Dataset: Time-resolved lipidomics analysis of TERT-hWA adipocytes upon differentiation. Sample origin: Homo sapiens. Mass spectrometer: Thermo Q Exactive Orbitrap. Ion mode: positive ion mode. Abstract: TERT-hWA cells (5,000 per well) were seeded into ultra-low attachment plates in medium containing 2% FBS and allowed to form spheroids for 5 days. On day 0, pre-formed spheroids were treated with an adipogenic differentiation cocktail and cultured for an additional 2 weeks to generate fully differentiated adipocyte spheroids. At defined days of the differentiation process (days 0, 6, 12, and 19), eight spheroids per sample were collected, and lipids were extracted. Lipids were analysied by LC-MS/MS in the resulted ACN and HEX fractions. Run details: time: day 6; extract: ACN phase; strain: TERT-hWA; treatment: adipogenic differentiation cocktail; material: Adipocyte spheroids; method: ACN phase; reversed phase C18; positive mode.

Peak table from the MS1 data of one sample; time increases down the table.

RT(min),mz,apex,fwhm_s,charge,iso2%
18.08,538.800,5.6e4,35,-,-
18.08,693.837,5.3e4,35,-,-
18.08,300.254,4.3e4,29,-,-
18.12,353.157,5.0e4,53,-,-
18.12,368.425,4.5e4,104,-,-
18.12,321.240,4.3e4,50,-,-
18.12,369.298,4.3e4,42,-,-
18.17,315.150,4.3e4,29,-,-
18.17,285.243,4.2e4,58,-,-
18.17,344.186,4.2e4,61,-,-
18.21,439.872,5.0e4,104,-,-
18.21,470.812,4.5e4,13,-,-
18.21,703.867,4.2e4,21,-,-
18.26,352.103,6.4e4,818,-,-
18.26,845.801,4.2e4,21,-,-
18.30,399.200,4.8e4,104,-,-
18.30,402.358,4.7e4,98,-,-
18.30,322.295,4.2e4,42,-,-
18.30,408.333,4.2e4,35,-,-
18.34,375.214,4.3e4,35,-,-
18.34,297.279,3.6e4,16,-,-
18.43,820.779,5.2e4,197,-,-
18.43,855.830,4.8e4,29,-,-
18.43,427.847,4.6e4,114,-,-
18.43,321.240,4.1e4,16,-,-
18.43,341.094,3.7e4,16,-,-
18.48,427.246,5.4e4,483,-,-
18.48,258.207,4.9e4,515,-,-
18.48,750.560,4.3e4,29,-,-
18.48,341.267,4.0e4,29,-,-
18.48,348.202,3.7e4,24,-,-
18.52,310.201,4.5e4,165,-,-
18.52,606.788,4.2e4,40,-,-
18.52,563.822,4.1e4,61,-,-
18.52,364.931,3.9e4,13,-,-
18.52,295.190,3.7e4,40,-,-
18.57,378.901,8.8e4,888,-,-
18.57,787.842,6.7e4,697,-,-
18.57,585.477,4.1e4,16,-,-
18.61,830.808,5.2e4,247,-,-
18.61,337.162,4.4e4,144,-,-
18.65,974.815,6.7e4,690,-,-
18.65,368.425,3.9e4,21,-,-
18.65,557.864,3.8e4,19,-,-
18.70,300.114,4.6e4,37,-,-
18.70,421.889,4.6e4,90,-,-
18.70,672.778,4.2e4,24,-,-
18.74,538.800,4.1e4,21,-,-
18.79,818.782,8.4e4,857,-,-
18.79,353.157,4.4e4,21,-,-
18.79,489.877,4.4e4,93,-,-
18.79,321.206,4.3e4,61,-,-
18.83,1032.773,5.1e4,165,-,-
18.83,1042.802,4.7e4,32,-,-
18.83,604.791,3.9e4,32,-,-
18.83,688.521,3.7e4,21,-,-
18.88,625.850,4.0e4,40,-,-
18.92,381.341,4.7e4,178,-,-
18.92,845.801,4.4e4,56,-,-
18.92,310.200,4.3e4,29,-,-
18.96,319.284,4.6e4,69,-,-
18.96,371.885,4.3e4,16,-,-
18.96,311.220,4.3e4,109,-,-
19.01,833.243,4.9e4,16,-,-
19.05,283.973,4.3e4,72,-,-
19.05,538.146,4.2e4,40,-,-
19.05,276.145,3.7e4,37,-,-
19.10,536.879,4.9e4,64,-,-
19.10,556.944,4.7e4,101,-,-
19.10,590.398,4.5e4,50,-,-
19.10,544.892,4.5e4,72,-,-
19.10,273.139,4.3e4,56,-,-
19.10,555.177,4.1e4,29,-,-
19.10,348.202,3.8e4,21,-,-
19.14,421.889,4.7e4,13,-,-
19.14,279.180,4.5e4,72,-,-
19.14,495.834,4.3e4,64,-,-
19.19,301.163,4.5e4,96,-,-
19.19,613.184,4.1e4,13,-,-
19.19,315.150,4.1e4,32,-,-
19.19,312.253,3.8e4,13,-,-
19.23,750.559,4.1e4,24,-,-
19.27,567.893,7.6e4,828,-,-
19.27,309.284,4.7e4,333,-,-
19.27,385.292,4.6e4,32,-,-
19.32,409.272,6.3e4,368,-,-
19.32,480.158,6.1e4,394,-,-
19.32,833.242,4.8e4,45,-,-
19.36,538.800,4.9e4,50,-,-
19.36,352.234,4.9e4,531,-,-
19.45,855.830,5.5e4,27,-,-
19.45,628.194,4.1e4,50,-,-
19.45,399.200,3.9e4,24,-,-
19.50,357.204,4.4e4,64,-,-
19.50,464.294,4.2e4,24,-,-
19.50,604.790,4.1e4,72,-,-
19.54,638.657,4.8e4,21,-,-
19.54,289.177,4.3e4,37,-,-
19.54,341.094,3.9e4,48,-,-
19.58,886.769,6.6e4,752,-,-
19.58,562.521,4.2e4,53,-,-
19.58,441.211,3.8e4,21,-,-
19.63,286.274,5.0e4,204,-,-
19.63,283.175,5.0e4,56,-,-
19.63,672.526,4.5e4,35,-,-
19.63,291.193,4.3e4,29,-,-
19.63,289.141,3.9e4,42,-,-
19.67,898.789,1.3e5,19,-,-
19.67,903.741,1.2e5,16,1,-
19.67,700.628,1.1e5,21,1,-
19.67,265.105,5.1e4,162,-,-
19.72,846.756,6.0e4,16,-,-
19.72,851.710,6.0e4,16,-,-
19.72,954.755,4.5e4,96,-,-
19.72,274.189,4.4e4,35,-,-
19.72,279.180,4.2e4,58,-,-
19.72,582.863,4.0e4,21,-,-
19.72,286.165,4.0e4,80,-,-
19.72,267.232,3.8e4,11,-,-
19.76,344.186,5.4e4,43,-,-
19.76,288.225,5.1e4,19,-,-
19.76,468.890,4.3e4,69,-,-
19.81,872.770,1.1e5,16,1,-
19.81,877.726,1.0e5,19,1,-
19.81,300.254,4.8e4,109,-,-
19.81,385.292,4.7e4,56,-,-
19.85,768.709,5.5e4,11,-,-
19.85,399.200,4.6e4,32,-,-
19.94,268.212,1.2e5,1036,-,-
19.94,269.074,7.0e4,975,-,-
19.94,672.778,4.5e4,37,-,-
19.94,291.157,4.4e4,27,-,-
19.94,330.264,4.4e4,250,-,-
19.98,326.254,5.1e4,82,-,-
20.03,268.155,5.5e4,255,-,-
20.03,252.217,5.0e4,37,-,-
20.03,625.850,4.5e4,58,-,-
20.07,803.544,5.3e4,162,-,-
20.07,321.240,5.2e4,88,-,-
20.07,298.246,4.8e4,135,-,-
20.07,913.788,4.4e4,13,-,-
20.07,288.225,4.3e4,32,-,-
20.11,954.756,5.4e4,50,-,-
20.11,346.032,5.1e4,183,-,-
20.11,315.150,4.9e4,16,-,-
20.11,283.973,4.3e4,21,-,-
20.20,353.194,5.3e4,40,-,-
20.20,295.190,3.9e4,37,-,-
20.25,845.800,5.3e4,42,-,-
20.25,274.188,5.2e4,27,-,-
20.25,601.472,4.1e4,29,-,-
20.29,409.272,5.5e4,29,-,-
20.29,357.204,4.8e4,11,-,-
20.29,322.223,4.7e4,35,-,-
20.34,330.170,5.8e4,234,-,-
20.34,328.248,5.5e4,109,-,-
20.34,319.284,4.6e4,37,-,-
20.34,1042.801,4.6e4,27,-,-
20.38,436.871,4.9e4,42,-,-
20.38,276.145,4.4e4,27,-,-
20.38,369.298,4.2e4,21,-,-
20.38,538.146,4.0e4,27,-,-
20.42,355.173,4.1e4,32,-,-
20.47,291.193,4.1e4,35,-,-
20.51,448.351,4.8e4,127,-,-
20.56,431.918,1.2e5,929,-,-
20.56,896.798,1.2e5,839,-,-
20.56,514.876,6.1e4,758,-,-
20.60,409.272,5.4e4,56,-,-
20.60,407.279,4.5e4,45,-,-
20.60,341.093,4.3e4,29,-,-
20.65,848.770,1.2e5,40,-,-
20.65,853.726,1.1e5,35,-,-
20.65,310.913,6.8e4,776,-,-
20.65,351.178,5.5e4,210,-,-
20.65,263.082,4.8e4,88,-,-
20.65,702.536,4.7e4,66,-,-
20.69,429.319,5.5e4,311,-,-
20.69,311.220,4.8e4,58,-,-
20.69,352.234,4.8e4,98,-,-
20.69,590.397,4.6e4,48,-,-
20.73,895.716,7.6e4,13,-,-
20.73,855.830,4.5e4,69,-,-
20.73,344.186,4.1e4,21,-,-
20.73,321.240,4.0e4,21,-,-
20.78,265.105,5.4e4,64,-,-
20.78,279.194,4.2e4,24,-,-
20.78,381.341,4.2e4,66,-,-
20.82,735.540,1.1e5,16,-,-
20.82,730.584,7.0e4,13,-,-
20.82,321.206,4.7e4,58,-,-
20.82,427.246,4.7e4,29,-,-
20.82,286.165,4.2e4,21,-,-
20.82,349.237,4.1e4,27,-,-
20.87,736.543,8.6e4,27,-,-
20.87,463.131,5.0e4,77,-,-
20.87,628.194,4.7e4,35,-,-
20.87,253.105,4.7e4,88,-,-
20.87,638.657,4.4e4,42,-,-
20.87,283.973,4.3e4,16,-,-
